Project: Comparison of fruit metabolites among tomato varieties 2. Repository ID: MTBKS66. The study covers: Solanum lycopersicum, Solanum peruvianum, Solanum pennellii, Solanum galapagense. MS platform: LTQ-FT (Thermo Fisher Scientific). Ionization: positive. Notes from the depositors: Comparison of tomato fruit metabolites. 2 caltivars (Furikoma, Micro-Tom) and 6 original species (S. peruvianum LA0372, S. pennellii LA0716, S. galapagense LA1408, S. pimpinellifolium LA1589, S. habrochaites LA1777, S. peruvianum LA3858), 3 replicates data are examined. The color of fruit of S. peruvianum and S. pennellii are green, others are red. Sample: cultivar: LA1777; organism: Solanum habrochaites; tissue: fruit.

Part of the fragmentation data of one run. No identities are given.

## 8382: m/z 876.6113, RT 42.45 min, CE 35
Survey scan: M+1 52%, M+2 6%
748.4466:100
858.5697:52
747.4109:50
790.3691:46
759.1531:39
575.3986:38
449.8103:30
498.9679:21
714.3981:19
476.1063:18
857.9257:18
732.7678:17
654.4979:17
718.5130:17
701.4229:16
650.5383:15
539.2989:14
497.5249:14
582.5027:14
708.3526:12
821.0992:11
537.2208:11
597.5729:11
854.0130:10
760.5591:10
615.3052:10
648.4325:10
469.3876:10

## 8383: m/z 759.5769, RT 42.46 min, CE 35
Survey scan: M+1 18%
497.3848:100
496.3499:87
502.5402:84
503.4755:70
559.1739:59
479.2650:53
741.4594:49
400.9520:37
534.3019:35
405.4104:26
565.5175:22
478.3640:21
515.4493:21
574.7356:20
464.9677:18
265.0061:17
520.3779:15
419.3790:14
661.5768:11
596.2923:9
573.1879:4
266.1549:4

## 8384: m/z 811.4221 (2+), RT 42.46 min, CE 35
736.9097:100
680.4700:37
788.5693:20
1165.5262:16
666.2040:12
722.9703:11
679.8271:9
793.5135:7
1164.4755:6
737.9139:5
1222.5422:4
794.2136:4
1166.5189:4
728.0962:4
1066.5547:4
1065.5664:4
995.4133:3
667.0081:3

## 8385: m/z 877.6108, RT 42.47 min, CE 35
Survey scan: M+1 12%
791.4153:100
859.3806:15
567.2849:6
705.3568:5
721.3084:5
583.1301:4
713.8041:3
828.4860:3
831.1302:3
749.1183:3

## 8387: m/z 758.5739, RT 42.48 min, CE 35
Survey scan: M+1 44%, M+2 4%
478.4009:100
465.2513:69
534.3847:68
502.3463:66
466.4075:63
573.3010:61
496.3786:48
617.4419:44
740.3494:42
533.4586:36
520.3043:24
713.9120:17
660.2814:11
616.1194:11
397.2903:10
575.6852:9
316.0173:8
550.0884:7
604.4757:5
685.4765:4

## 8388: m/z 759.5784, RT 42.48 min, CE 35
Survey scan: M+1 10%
502.3365:100
467.2056:80
576.4228:63
479.3978:56
535.4714:53
534.4806:50
741.2034:47
709.7480:38
587.2010:30
574.3715:28
618.3755:27
497.3654:26
503.2631:22
575.1421:21
723.3218:21
447.2379:19
573.5400:14
280.7479:11
517.2872:11
480.5466:11
466.3419:10
309.6959:9
716.6924:8
521.2327:5

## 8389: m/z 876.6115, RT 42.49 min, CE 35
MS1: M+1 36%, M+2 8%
858.3113:100
790.3999:64
748.5035:63
859.7292:44
840.6695:38
372.2951:32
704.3260:30
566.3237:28
676.5130:27
575.3762:25
550.2952:22
595.1996:21
854.8189:20
598.3071:19
583.4105:18
549.4614:17
516.6646:16
491.4596:16
855.7161:16
452.9823:15
567.5496:15
804.1682:15
745.5344:14
778.6309:14
597.4587:14
504.1110:14
465.3789:14
518.1924:13

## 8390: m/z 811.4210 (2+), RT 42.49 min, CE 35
737.0989:100
680.2521:58
736.4857:31
788.5130:25
1165.6083:19
666.4012:18
681.0016:17
722.8951:17
793.6873:12
1222.4790:9
1164.5305:8
1166.6250:7
728.2209:6
802.0389:6
1066.3749:5
995.4482:5
1065.3840:4
1221.4509:3
794.6085:3

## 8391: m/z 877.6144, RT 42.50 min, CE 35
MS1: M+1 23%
791.3450:100
859.2953:18
711.4189:7
779.5012:5
613.3222:5
831.4985:4
747.3995:4
567.4148:4
773.4962:3
787.4485:3
749.4549:3

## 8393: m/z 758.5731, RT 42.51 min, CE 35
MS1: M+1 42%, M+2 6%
533.2475:100
534.2680:93
502.3522:92
465.1065:46
573.1939:36
478.3220:32
466.3087:32
496.4581:30
503.0308:15
462.1764:14
617.4507:12
247.1646:11
248.0281:10
520.4603:9
609.1569:7
479.1186:7
419.1245:7
535.4456:6
371.6754:6
741.3757:5
578.2863:5
616.5027:4
615.3817:4
596.2085:4
606.4813:3

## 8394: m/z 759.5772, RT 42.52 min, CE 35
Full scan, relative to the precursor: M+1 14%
502.4137:100
496.5418:94
534.3186:51
503.4436:40
497.4702:38
535.3306:36
478.3359:34
479.5299:33
574.4670:28
467.0619:19
466.2427:19
576.6221:18
465.3295:16
455.4100:15
562.4047:15
618.5283:12
521.4966:11
406.1633:11
732.8444:10
751.4176:8
516.1627:7
742.8972:6
585.6004:5
504.8016:5
365.3336:4
741.4166:3
597.7567:3

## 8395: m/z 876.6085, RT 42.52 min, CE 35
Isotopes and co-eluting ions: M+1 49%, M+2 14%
790.3823:100
748.5451:92
773.4495:86
858.3609:82
806.3830:68
623.5428:63
859.5101:49
552.0971:47
516.6026:45
594.0587:45
678.4500:45
299.0397:43
566.4418:38
576.6265:30
676.5807:28
568.4554:27
493.0604:27
597.4592:24
795.5776:23
634.3121:22
814.4252:21
735.5151:21
632.3068:21
575.5728:21
776.1755:20
505.3800:19
262.9361:18
842.4385:18

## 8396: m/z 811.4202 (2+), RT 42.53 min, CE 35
736.8085:100
680.3557:61
737.4556:39
788.5179:27
1165.4695:21
722.9461:16
666.3745:13
1222.4565:12
1164.6166:11
728.1516:9
794.1280:8
1066.4226:7
1166.4604:7
1065.4763:6
681.4705:5
995.4818:4
793.3479:3
1221.5421:3

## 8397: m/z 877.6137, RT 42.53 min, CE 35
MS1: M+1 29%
791.3879:100
859.6801:11
831.1406:8
697.5620:5
858.2041:5
787.5312:4
773.3471:4
859.0105:4
829.5660:4
765.5002:4
525.5541:4
820.5691:4
639.2453:3
583.1497:3

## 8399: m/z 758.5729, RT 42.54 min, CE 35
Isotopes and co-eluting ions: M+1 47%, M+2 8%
534.4171:100
465.2356:53
502.4223:30
466.3981:27
533.1836:25
478.2704:18
496.2398:13
740.5159:7
617.0356:7
535.2776:7
573.3898:7
617.6529:7
596.3163:6
484.1293:6
467.4418:6
614.3690:4

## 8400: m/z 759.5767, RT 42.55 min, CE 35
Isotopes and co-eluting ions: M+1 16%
502.4556:100
478.3401:81
496.5191:81
534.2004:77
466.3721:75
533.2385:61
467.3561:49
465.4564:47
497.5540:33
503.4766:27
535.1902:27
479.2916:21
575.5678:16
576.5405:13
498.5521:12
678.4694:11
520.1207:10
480.2788:9
343.2279:8
419.3728:8
517.6718:7
464.3367:6
331.0822:6
742.2218:5
524.5074:5
559.1181:4
731.6494:4
518.9270:3

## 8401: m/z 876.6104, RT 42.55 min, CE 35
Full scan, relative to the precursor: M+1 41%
858.0122:100
858.6417:50
711.9210:45
788.4081:42
794.3644:36
759.6295:25
451.4805:24
636.1568:24
612.5610:23
866.5167:21
477.8084:19
565.4622:19
710.7237:18
575.4926:17
830.3609:16
436.2537:15
765.5264:15
616.2027:13
567.5994:13
688.5660:13
595.2051:12
803.2477:12
720.3350:11
818.5722:10
752.3975:10
606.4048:10
758.4465:10
583.5278:9

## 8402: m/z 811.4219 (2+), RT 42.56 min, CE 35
736.8152:100
680.3326:62
737.4656:37
788.5389:21
1165.4556:20
666.2389:15
723.1497:13
1164.4901:9
793.9984:9
728.2217:8
1222.5642:7
1066.4607:7
802.2269:7
1166.5415:6
793.3151:5
681.4013:5
722.5160:5
995.4819:5
1223.5145:4
1065.3679:3

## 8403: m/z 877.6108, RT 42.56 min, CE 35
791.3745:100
859.5036:9
721.3964:4
752.3293:4
457.9604:3
831.5843:3
822.1982:3

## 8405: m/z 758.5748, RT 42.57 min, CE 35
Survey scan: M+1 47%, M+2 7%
465.2806:100
466.2255:87
534.4183:82
533.5851:79
496.3044:51
478.4810:43
502.5285:38
573.5479:21
551.1873:14
520.4721:13
480.3942:12
281.3058:10
467.5172:9
468.4754:7
315.2006:7
503.4736:6
616.7112:6
557.5110:6
341.1193:5
319.0586:5
539.4330:5
501.4301:4
316.1179:4
393.4386:4

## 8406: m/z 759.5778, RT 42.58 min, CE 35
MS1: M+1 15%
502.4666:100
503.2401:89
497.4940:79
465.2501:78
535.4064:76
466.2485:74
467.2761:72
534.4809:48
499.5917:44
678.4099:35
478.4301:32
496.1969:31
601.0276:31
704.0518:29
519.4675:19
517.3551:18
573.4211:17
533.1719:16
741.7245:15
524.3635:15
618.5545:15
611.7612:12
505.3903:10
544.5569:9
525.1900:8
504.1044:7
506.4267:7
576.3474:5

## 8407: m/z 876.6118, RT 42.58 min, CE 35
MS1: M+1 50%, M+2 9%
858.4449:100
385.0141:71
634.3842:68
789.4720:56
748.6312:46
649.3314:45
479.7925:44
439.3898:43
502.4936:32
453.0175:23
557.0732:20
842.3918:19
778.4742:18
790.3491:15
525.0262:15
596.2595:15
489.1298:14
714.6099:14
552.4393:13
594.2900:13
598.4491:11
624.3696:11
549.7764:10
813.1532:9
509.1566:9
679.3484:6

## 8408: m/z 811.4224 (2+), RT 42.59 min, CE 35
736.9429:100
680.2280:40
788.4681:19
1165.5063:15
722.9588:13
793.6041:11
681.0143:10
666.1523:10
1222.5236:8
1066.4501:6
1164.4844:6
727.9764:4
802.1871:4
1166.4672:4
737.9376:4
1065.4152:3
666.8951:3

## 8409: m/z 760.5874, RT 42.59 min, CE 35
575.4512:100
496.3517:34
503.2773:30
504.4170:27
547.3139:16
619.4417:16
485.2324:9
467.4509:8
536.3528:7
742.6575:6
533.3771:6
540.5109:6
701.8332:6
300.9799:6
601.3223:6
535.4415:6
543.7186:5
378.8581:5
741.8456:5
520.2175:5
573.5785:4
558.1199:4
714.1495:4
497.4579:4

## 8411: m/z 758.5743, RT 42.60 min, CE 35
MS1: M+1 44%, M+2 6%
534.2342:100
465.5468:65
533.2595:50
466.3192:47
502.3352:41
573.4861:32
669.8751:16
617.5612:11
660.4352:9
596.2117:9
319.3032:9
317.2599:9
480.3461:8
496.6035:8
597.6537:8
541.3227:7
478.1638:5
503.0962:4
499.2745:4
575.5906:4

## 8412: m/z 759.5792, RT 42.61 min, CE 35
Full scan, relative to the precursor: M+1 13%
496.3161:100
502.3695:56
503.3783:40
535.4667:37
478.5756:29
741.3946:25
497.4678:24
520.3570:24
465.2748:23
574.7279:21
534.4832:21
498.8795:17
532.9136:15
661.4286:15
466.4037:14
479.3503:12
575.8105:10
522.9717:10
540.4892:10
595.5375:10
671.1592:9
343.1479:8
560.0793:8
299.9996:7
275.0617:6
467.4543:6
320.1451:5
282.2520:5

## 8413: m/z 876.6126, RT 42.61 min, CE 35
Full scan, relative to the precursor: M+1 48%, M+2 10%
745.2641:100
778.3046:70
504.2094:66
764.9987:58
704.7824:55
550.3162:54
567.1511:47
731.5281:46
634.5117:45
858.3756:43
483.3016:42
832.2987:34
289.1669:34
345.1101:33
798.5756:31
629.3367:30
649.5413:29
474.4365:27
860.9805:26
860.0828:25
859.4374:25
801.9951:25
408.2769:24
503.4612:23
577.3917:23
680.5094:22
728.1538:21
382.7144:21

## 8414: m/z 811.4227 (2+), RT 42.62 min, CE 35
736.7360:100
680.4427:74
737.4977:42
788.5318:29
1165.5005:24
722.8569:20
793.5365:13
666.5740:12
1222.5947:9
728.1413:7
1166.4111:7
1164.4429:7
1066.4463:6
794.3926:6
1221.5750:5
802.0749:5
681.4778:4
995.4370:4
308.2532:4
665.8489:4
994.5158:3
1065.5048:3
723.5999:3

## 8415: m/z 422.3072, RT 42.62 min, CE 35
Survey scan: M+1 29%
404.3112:100
144.1199:70
238.1404:24
352.3286:22
376.3036:18
338.2549:17
224.2787:12
182.1812:11
252.2081:9
184.2079:8
196.0956:7
380.4592:7
354.1067:7
312.2864:7
156.1612:6
326.3206:6
212.2365:6
240.2374:6
143.1053:6
298.2764:6
186.1614:5
130.1177:5
158.0900:5
366.4188:5
334.3023:5
279.3318:5
320.1812:4
265.7770:4

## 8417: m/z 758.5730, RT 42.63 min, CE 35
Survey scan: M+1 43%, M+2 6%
466.3082:100
502.3812:75
496.1968:54
619.1781:53
534.3489:49
315.1401:46
465.2815:40
329.2164:37
573.5352:32
533.3242:31
532.6923:23
739.3820:21
617.5019:17
439.1031:16
312.2225:15
607.6218:12
478.3384:11
491.9968:11
444.2181:11
642.5051:4

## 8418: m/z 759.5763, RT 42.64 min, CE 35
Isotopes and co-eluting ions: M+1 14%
535.4302:100
478.4362:92
496.3698:78
466.2214:58
502.4130:53
534.4708:48
497.5828:45
480.1367:27
612.4926:24
503.4979:24
618.3282:19
426.3491:19
333.3555:16
465.1625:16
709.1669:16
319.3596:15
507.3041:15
600.9294:13
560.4024:12
282.1233:10
516.2421:10
533.5195:10
467.3120:8
277.1465:8
280.9053:8
520.0101:8
511.1343:6
221.0446:6

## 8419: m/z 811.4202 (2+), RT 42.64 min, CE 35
736.7838:100
680.2189:50
737.4655:31
788.4982:24
1165.5084:17
681.0047:15
666.2364:14
722.7841:12
1222.5232:8
1164.5601:7
1066.3909:7
723.4596:7
793.6338:7
1166.5337:6
1065.3711:5
802.1535:4
995.4775:4
667.0378:4
728.4968:4
794.4943:3

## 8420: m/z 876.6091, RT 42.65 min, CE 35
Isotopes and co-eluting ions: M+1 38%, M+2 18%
747.4068:100
858.6227:95
499.2186:90
857.9789:60
714.6761:48
621.2708:46
503.4084:45
662.3752:36
350.4195:32
842.5916:31
660.3234:27
583.7122:26
338.3748:25
593.6352:24
828.0303:24
527.7416:22
727.2039:19
813.2605:17
845.2180:17
565.3278:16
627.2193:16
650.1241:16
758.3513:16
849.0733:16
697.2209:15
595.2394:13
777.5084:12
824.6166:12

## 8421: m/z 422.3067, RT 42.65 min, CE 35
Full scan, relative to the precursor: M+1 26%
404.3215:100
144.1529:78
376.3221:28
238.1780:25
352.4029:17
266.3103:13
338.3275:12
224.1384:11
182.1872:10
312.2272:9
252.1721:8
184.1247:7
156.1537:7
198.1523:6
298.1433:6
196.1572:5
143.0481:5
130.0957:5
280.3300:5
186.1458:5
158.0835:5
340.4017:4
326.2255:4
226.2227:4
172.0474:4
366.4258:4
380.4019:3
405.4460:3

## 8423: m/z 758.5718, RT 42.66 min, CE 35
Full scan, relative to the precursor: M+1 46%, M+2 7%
465.2999:100
534.4073:86
502.3772:62
579.0787:33
319.2549:33
466.3724:30
618.3426:26
617.3921:24
573.3303:21
533.4825:21
478.4968:21
362.1764:20
496.2398:19
501.4484:11
575.6548:11
585.8779:10
660.2853:10
271.1530:8
280.9836:8
520.2304:8
479.3786:7
372.3607:7
646.0058:7
251.2299:6
476.7447:6
697.2854:6
691.7933:5
371.3747:5

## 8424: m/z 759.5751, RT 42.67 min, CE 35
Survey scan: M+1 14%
496.4653:100
502.3578:59
617.5624:28
618.2805:27
503.4111:20
527.0200:16
576.5316:15
373.4016:14
533.9357:14
466.3395:13
478.2822:12
668.8710:12
703.2137:12
422.1924:11
358.9441:11
695.2365:10
657.3680:9
399.2341:9
698.7839:8
497.3819:8
507.4127:7
458.8021:7
600.4746:6
479.3110:5
443.4220:5
597.7637:4
361.1900:4
640.5153:4

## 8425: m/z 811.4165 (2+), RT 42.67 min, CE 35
736.9308:100
680.2232:37
681.0079:17
788.4738:17
1165.5505:15
722.9476:11
666.2382:11
1164.5310:7
1066.4238:6
1222.4845:6
738.0519:4
802.1264:4
1065.5881:4
667.0047:4
793.8522:4
793.2388:4
1166.5103:3
727.9844:3

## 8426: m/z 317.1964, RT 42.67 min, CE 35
250.9724:100
153.1337:94
299.0981:16
127.1374:15
135.1481:13
155.0268:10
145.1807:7
137.1073:7
97.1050:6
281.1135:5

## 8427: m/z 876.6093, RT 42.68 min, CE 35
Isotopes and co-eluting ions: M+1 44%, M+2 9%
858.5005:100
424.4905:75
857.3001:61
859.4990:59
748.6567:58
826.4584:55
540.3672:51
575.3094:50
714.1523:49
558.9319:48
760.5904:46
598.4525:44
596.8733:43
357.2404:42
438.2512:39
552.2677:38
830.0488:38
576.2766:37
456.2234:34
734.5101:31
520.4487:29
813.8285:29
726.8148:26
375.0901:26
439.2329:23
696.2461:22
687.3835:21
486.3377:18

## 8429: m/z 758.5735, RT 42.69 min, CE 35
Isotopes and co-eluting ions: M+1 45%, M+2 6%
502.3832:100
617.5540:64
496.1014:57
496.7062:51
573.3915:31
465.1827:29
534.6144:28
722.9171:25
466.2035:22
714.5135:18
423.8495:16
575.6233:16
478.5139:14
504.3257:12
457.0179:10
658.3893:8
539.2853:7
596.4936:7
533.5143:7
500.4218:6
419.2693:6
263.3092:5

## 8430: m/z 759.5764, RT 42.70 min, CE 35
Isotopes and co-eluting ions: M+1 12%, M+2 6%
496.4219:100
612.6087:40
576.6379:33
497.2128:32
741.0621:31
479.4144:30
535.1080:30
503.4706:28
405.4765:23
506.2231:22
574.4048:22
617.7728:21
733.7668:19
575.3774:19
447.2673:16
282.1935:15
277.2891:14
602.5579:14
394.1646:14
349.1019:13
281.1325:13
587.8018:9
443.1336:9
701.5418:7
467.2072:7
627.9540:7
577.4277:6
521.2401:6

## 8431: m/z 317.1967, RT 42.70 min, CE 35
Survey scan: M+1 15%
153.0960:100
250.9420:90
99.0411:51
299.0666:15
127.1018:15
155.0575:9
280.9815:8
145.0640:6
97.0710:4

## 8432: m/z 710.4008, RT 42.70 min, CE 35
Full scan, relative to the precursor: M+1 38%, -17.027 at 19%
317.0707:100
251.1049:6
271.1613:5
358.7540:4
598.6411:3
674.5793:3

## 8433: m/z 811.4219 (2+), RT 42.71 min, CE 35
736.7271:100
680.3828:72
737.4830:39
788.4556:26
1165.5309:19
666.3799:15
793.6671:14
722.8488:14
1222.5579:10
1164.6394:9
1066.5371:7
728.1665:7
1166.5729:6
1221.6370:5
723.4978:5
1065.4709:4
801.9934:4
1137.5897:4
995.3969:4
681.5125:4
308.2446:4
1223.5981:4

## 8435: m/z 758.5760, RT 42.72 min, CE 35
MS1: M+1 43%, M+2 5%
478.2902:100
496.3515:81
643.4176:62
617.5139:59
502.3564:59
573.6954:57
575.6702:54
533.5647:40
447.4021:32
458.1793:28
466.4781:28
534.3224:25
460.2142:24
504.3815:24
431.0352:23
741.4489:18
592.0688:17
742.4218:15
465.2671:12
363.3050:9
520.6707:9
573.0005:8
427.4395:7
476.6653:7
732.9195:7
740.1201:5
467.4302:5

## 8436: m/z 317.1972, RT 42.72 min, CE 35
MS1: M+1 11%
153.0750:100
251.0147:90
99.0319:50
299.1446:16
127.0930:15
135.1553:13
280.7883:11
155.1845:10
97.0430:8
145.1421:7
137.1682:6

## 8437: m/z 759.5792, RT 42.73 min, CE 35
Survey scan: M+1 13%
502.3751:100
496.3846:44
478.3311:44
479.4584:31
497.3445:31
576.5351:23
529.3658:23
617.4673:21
504.5790:16
575.3442:16
503.8569:11
630.0494:10
532.7260:10
471.7947:9
455.2317:9
535.7599:9
603.6799:8
629.3435:8
568.9620:7
449.3823:6
321.3648:6
741.6634:6
463.3224:6
521.5240:6
531.1265:5
465.3120:5
574.1295:5
412.4039:4

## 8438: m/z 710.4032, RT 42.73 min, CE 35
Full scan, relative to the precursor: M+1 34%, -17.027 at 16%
317.0469:100
251.1270:4
674.8544:3
271.1176:3

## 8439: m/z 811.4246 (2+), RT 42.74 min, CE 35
737.0098:100
680.2471:36
1165.5614:15
788.5684:14
722.9691:12
681.0313:11
666.1915:8
793.6078:8
728.1274:6
1066.4541:6
1164.5291:6
666.9387:5
1222.5565:4
1166.5187:4
801.8362:3
1065.4135:3

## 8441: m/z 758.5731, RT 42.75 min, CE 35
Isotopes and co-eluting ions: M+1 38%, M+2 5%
496.4677:100
502.2786:78
573.4799:48
478.2908:46
575.5023:41
618.8912:24
466.3498:21
504.9484:18
233.1607:13
503.4879:13
527.1603:13
306.1980:13
520.1934:12
617.5641:9
221.1544:9
422.0720:8
281.3374:7
740.6284:7
533.3255:6
465.1266:6
599.4865:5
510.0654:5

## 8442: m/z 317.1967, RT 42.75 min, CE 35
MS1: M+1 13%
153.0538:100
250.9623:96
99.1262:48
298.9235:19
127.1485:17
155.1665:9
145.0405:5
97.0660:4
281.1589:4
